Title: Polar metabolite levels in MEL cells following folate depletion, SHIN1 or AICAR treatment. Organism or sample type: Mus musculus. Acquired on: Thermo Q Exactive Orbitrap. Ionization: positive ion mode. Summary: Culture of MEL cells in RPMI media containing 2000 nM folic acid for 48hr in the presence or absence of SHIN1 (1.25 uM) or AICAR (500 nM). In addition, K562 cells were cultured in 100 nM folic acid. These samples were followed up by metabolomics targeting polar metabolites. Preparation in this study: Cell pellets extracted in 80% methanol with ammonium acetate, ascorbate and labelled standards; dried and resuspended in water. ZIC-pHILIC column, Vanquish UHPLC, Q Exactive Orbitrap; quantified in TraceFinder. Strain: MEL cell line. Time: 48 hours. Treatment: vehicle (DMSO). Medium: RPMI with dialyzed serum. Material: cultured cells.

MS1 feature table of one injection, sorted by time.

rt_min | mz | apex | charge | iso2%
3.82 | 99.055 | 1.1e6 | - | -
3.82 | 119.126 | 6.9e5 | - | -
3.82 | 220.101 | 4.1e5 | - | -
3.82 | 139.087 | 3.2e5 | - | -
3.82 | 303.119 | 3.0e5 | - | -
3.82 | 315.083 | 2.6e5 | - | -
3.82 | 450.125 | 2.4e5 | 1 | -
3.82 | 257.114 | 2.4e5 | - | -
3.82 | 269.046 | 2.3e5 | - | -
3.82 | 329.050 | 2.1e5 | - | -
3.82 | 107.061 | 2.1e5 | - | -
3.85 | 168.066 | 1.8e6 | - | -
3.85 | 303.083 | 9.7e5 | 1 | -
3.85 | 170.093 | 6.8e5 | - | -
3.85 | 228.062 | 6.7e5 | - | -
3.85 | 290.087 | 6.1e5 | - | -
3.85 | 150.055 | 6.0e5 | - | -
3.85 | 159.077 | 5.5e5 | - | -
3.85 | 342.140 | 4.6e5 | - | -
3.85 | 116.071 | 4.0e5 | - | -
3.85 | 229.155 | 3.4e5 | - | -
3.85 | 361.105 | 3.3e5 | - | -
3.85 | 168.029 | 3.2e5 | - | -
3.85 | 184.072 | 3.0e5 | - | -
3.85 | 169.097 | 2.8e5 | - | -
3.85 | 735.572 | 2.6e5 | - | -
3.85 | 289.073 | 2.5e5 | - | -
3.85 | 246.061 | 2.4e5 | - | -
3.85 | 236.113 | 2.3e5 | - | -
3.85 | 216.051 | 2.1e5 | - | -
3.85 | 412.109 | 5.5e5 | - | -
3.87 | 174.076 | 1.3e6 | - | -
3.87 | 186.076 | 1.2e6 | - | -
3.87 | 375.121 | 6.9e5 | - | -
3.87 | 113.024 | 6.2e5 | - | -
3.87 | 329.116 | 3.5e5 | - | -
3.87 | 789.620 | 3.5e5 | - | -
3.87 | 294.119 | 2.7e5 | - | -
3.87 | 128.034 | 2.3e5 | - | -
3.90 | 148.061 | 9.6e5 | - | -
